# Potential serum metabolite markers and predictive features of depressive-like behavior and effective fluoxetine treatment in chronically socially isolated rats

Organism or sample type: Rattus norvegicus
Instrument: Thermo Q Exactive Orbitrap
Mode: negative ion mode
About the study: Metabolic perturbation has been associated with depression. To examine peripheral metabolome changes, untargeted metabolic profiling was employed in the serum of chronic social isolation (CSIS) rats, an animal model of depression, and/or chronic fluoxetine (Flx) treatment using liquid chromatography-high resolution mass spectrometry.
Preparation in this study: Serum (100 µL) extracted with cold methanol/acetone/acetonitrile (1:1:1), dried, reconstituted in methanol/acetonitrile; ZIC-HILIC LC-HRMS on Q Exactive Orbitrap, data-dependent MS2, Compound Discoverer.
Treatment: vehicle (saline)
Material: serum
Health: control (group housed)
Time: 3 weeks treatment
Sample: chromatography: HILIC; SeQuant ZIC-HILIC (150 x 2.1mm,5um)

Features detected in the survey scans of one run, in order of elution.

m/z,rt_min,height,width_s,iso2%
118.9054,21.32,2.5e5,59,-
187.0427,21.32,4.1e4,125,-
235.9264,21.32,3.7e4,273,-
138.8614,21.32,2.4e4,567,-
112.0167,21.32,1.4e4,316,-
121.0723,21.32,1.1e4,20,-
118.0061,21.32,9.8e3,59,-
94.9816,21.32,8.8e3,33,-
242.0522,21.32,8.7e3,128,-
221.0127,21.38,1.9e4,92,-
337.0129,21.38,9.8e3,105,-
153.0316,21.38,8.4e3,260,-
159.0309,21.38,8.0e3,43,-
89.0474,21.43,6.3e4,23,-
89.0157,21.43,4.9e4,33,-
94.0396,21.48,8.4e3,46,-
116.9085,21.54,2.6e5,26,-
89.0341,21.54,5.9e4,33,-
188.0572,21.54,1.4e4,105,-
282.9576,21.54,8.5e3,53,-
112.0055,21.54,8.3e3,49,-
269.0253,21.70,1.5e4,142,-
95.0257,21.70,1.2e4,501,-
178.8427,21.70,8.6e3,59,-
61.9883,21.76,4.8e5,43,-
75.0090,21.76,3.1e5,10,-
116.9085,21.82,2.6e5,56,-
73.9708,21.82,9.9e4,162,-
139.0048,21.82,1.0e4,63,-
94.0054,21.82,8.8e3,263,-
185.0827,21.82,8.6e3,86,-
160.8430,21.87,4.9e5,23,-
126.9372,21.87,4.6e5,53,-
129.0570,21.87,4.0e5,46,-
75.0089,21.87,3.5e5,23,-
86.0002,21.87,1.2e5,79,-
157.8732,21.87,8.8e4,472,-
135.0312,21.87,4.0e4,369,-
72.9932,21.87,2.9e4,83,-
230.9972,21.87,1.5e4,36,-
292.9866,21.87,1.5e4,148,-
77.0154,21.87,1.3e4,23,-
186.0464,21.87,1.0e4,125,-
116.0447,21.87,8.2e3,46,-
89.0155,21.93,5.9e4,33,-
121.0421,21.93,1.2e4,290,-
294.1791,21.93,1.1e4,300,-
89.0340,22.04,4.9e4,20,-
89.0144,22.04,3.4e4,30,-
68.9958,22.04,9.5e3,293,-
101.0254,22.09,2.0e5,26,-
120.9024,22.15,6.7e4,23,-
112.0054,22.15,8.4e3,69,-
89.0075,22.20,1.5e4,53,-
77.0154,22.20,1.1e4,23,-
103.9529,22.20,1.0e4,181,-
61.9883,22.26,5.0e5,33,-
75.0090,22.26,3.5e5,33,-
89.0028,22.26,6.8e4,46,-
89.0481,22.26,5.5e4,23,-
192.9456,22.31,8.3e3,23,-
192.9295,22.37,1.9e5,26,39
146.9245,22.37,8.6e4,33,-
90.9341,22.37,4.6e4,30,-
148.9198,22.37,3.2e4,30,-
190.9505,22.37,1.9e4,30,-
196.9224,22.37,1.4e4,30,-
148.9400,22.37,1.1e4,49,-
118.9054,22.42,2.1e5,16,-
102.9345,22.42,1.2e4,53,-
206.9451,22.42,8.9e3,36,-
160.8431,22.48,4.7e5,20,-
89.0473,22.53,7.0e4,20,-
89.0156,22.53,4.9e4,20,-
143.0724,22.53,2.3e4,474,-
126.9372,22.59,4.1e5,33,-
101.0254,22.59,1.8e5,20,-
89.0020,22.59,6.0e4,20,-
77.0156,22.59,1.2e4,20,-
130.9587,22.59,9.6e3,30,-
91.0293,22.64,2.3e5,106,-
94.9728,22.70,2.7e4,564,-
84.9436,22.75,1.5e4,475,-
126.9372,22.81,4.3e5,16,-
118.9054,22.81,2.5e5,73,-
89.0474,22.81,7.6e4,36,-
89.0158,22.81,3.6e4,53,-
77.0152,22.81,1.1e4,16,-
61.9882,22.86,5.0e5,16,-
132.8691,22.86,4.1e5,33,-
129.0571,22.86,3.9e5,73,-
346.9682,22.86,1.2e4,99,-
368.9500,22.86,1.1e4,102,-
89.0224,22.91,3.2e5,66,-
143.0361,22.91,1.9e4,204,-
302.9419,22.91,1.8e4,66,-
162.8368,22.91,1.2e4,63,-
159.1037,22.91,1.2e4,171,-
193.9272,22.91,9.4e3,13,-
136.8644,22.97,1.5e5,580,-
